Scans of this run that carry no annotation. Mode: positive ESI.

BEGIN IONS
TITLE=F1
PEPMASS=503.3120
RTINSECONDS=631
89.061 129
99.126 110
182.970 202
253.218 152
263.234 184
306.211 326
345.215 133
373.233 124
385.183 124
405.261 133
407.356 175
416.041 119
421.241 220
423.175 308
444.260 147
457.311 119
462.198 124
462.300 129
463.322 184
485.326 999
486.329 161
487.556 317
END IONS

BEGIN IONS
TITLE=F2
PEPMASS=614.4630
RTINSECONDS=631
85.104 487
97.107 973
113.133 381
133.082 776
159.098 631
161.113 381
195.090 381
279.149 434
343.198 644
404.247 381
432.100 697
484.173 381
494.260 592
523.619 894
539.198 381
541.361 999
554.303 447
557.988 565
567.647 539
569.446 381
597.460 618
614.469 552
END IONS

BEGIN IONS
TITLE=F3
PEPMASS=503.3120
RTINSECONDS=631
109.102 127
208.152 99
226.168 202
232.975 99
274.050 95
278.168 95
287.090 95
288.145 95
301.270 111
318.907 95
328.194 115
373.152 95
381.127 178
388.146 194
395.186 131
407.345 166
417.266 301
445.823 103
462.285 222
485.274 99
485.331 999
486.322 166
END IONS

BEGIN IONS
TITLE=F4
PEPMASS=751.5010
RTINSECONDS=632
126.055 92
158.088 49
207.069 51
208.064 66
215.032 71
230.150 49
251.104 107
321.206 45
323.232 109
381.111 45
385.143 45
405.247 53
526.368 47
563.224 45
582.364 47
641.375 71
651.432 51
659.290 109
693.469 60
706.329 58
714.345 53
751.508 999
END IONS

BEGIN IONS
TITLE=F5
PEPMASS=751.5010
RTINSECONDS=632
100.117 107
177.114 124
206.137 76
223.138 56
229.102 66
244.165 74
263.110 56
377.664 127
390.001 71
420.103 58
442.660 97
446.221 64
510.392 56
555.901 74
600.877 152
613.251 104
621.447 86
675.199 61
692.213 64
705.459 84
722.473 61
751.504 999
END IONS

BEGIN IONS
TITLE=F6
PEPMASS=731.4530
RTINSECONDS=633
135.127 227
237.137 212
249.162 182
361.125 174
445.277 242
450.668 303
453.110 348
491.227 288
503.299 182
507.801 235
521.402 499
538.653 182
547.334 636
564.304 197
589.510 303
590.517 999
590.556 218
591.531 410
595.139 174
633.338 250
687.151 257
691.123 182
END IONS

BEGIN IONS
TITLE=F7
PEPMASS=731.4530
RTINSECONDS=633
99.050 270
127.121 329
184.073 317
216.127 705
235.156 623
347.139 435
453.277 294
480.146 294
547.333 517
555.156 294
567.370 353
590.520 999
602.237 329
609.702 540
637.525 305
649.322 305
663.444 258
678.967 353
685.140 388
685.448 341
687.123 341
696.448 270
END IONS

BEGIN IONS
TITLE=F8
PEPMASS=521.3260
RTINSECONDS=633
109.101 114
128.072 170
197.052 107
210.145 999
210.156 563
213.184 152
266.147 121
294.280 190
302.207 114
307.195 97
322.239 395
382.784 149
393.286 97
399.131 183
407.290 125
417.343 97
438.157 135
457.171 121
459.679 121
486.351 132
503.333 100
504.253 125
END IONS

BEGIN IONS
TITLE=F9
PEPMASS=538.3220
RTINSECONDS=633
89.064 821
128.071 666
158.966 622
179.102 733
183.101 600
187.112 733
203.173 533
236.174 511
243.063 555
328.968 533
367.080 533
376.208 511
386.227 577
395.189 577
397.230 511
397.247 577
432.259 533
435.326 888
452.140 533
477.245 533
498.356 511
509.986 999
END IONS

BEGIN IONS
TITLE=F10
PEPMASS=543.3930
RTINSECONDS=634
85.109 339
123.087 999
217.160 223
251.130 215
252.092 206
264.898 215
320.091 231
323.128 190
331.180 215
340.078 198
379.380 198
381.231 198
435.059 190
461.316 239
463.255 646
464.261 305
465.276 206
480.250 206
500.981 281
502.343 231
504.226 239
526.334 215
END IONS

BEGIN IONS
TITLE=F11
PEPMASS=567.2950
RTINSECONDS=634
124.082 488
132.044 476
133.086 372
209.131 383
230.153 325
249.172 523
266.143 592
301.076 325
328.850 360
350.369 569
365.188 337
385.309 418
400.269 400
421.266 755
422.251 364
422.267 704
423.247 465
429.320 430
430.222 581
435.267 999
436.419 349
528.052 430
END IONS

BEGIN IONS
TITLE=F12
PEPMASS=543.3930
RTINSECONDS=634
95.048 348
97.100 438
111.120 337
133.091 438
207.095 303
211.091 404
232.965 292
245.118 292
281.251 314
329.172 325
372.221 674
447.253 527
460.254 483
462.116 381
463.247 898
463.263 999
466.312 427
474.344 303
479.352 314
484.305 314
503.346 438
533.261 471
END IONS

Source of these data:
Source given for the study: cover crops
Preparation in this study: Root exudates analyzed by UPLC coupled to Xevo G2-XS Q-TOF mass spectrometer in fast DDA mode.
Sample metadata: material: root exudate
Dataset: CoverCrop RootExudates LCMS/MS DDA
Tags: cover crops
MassIVE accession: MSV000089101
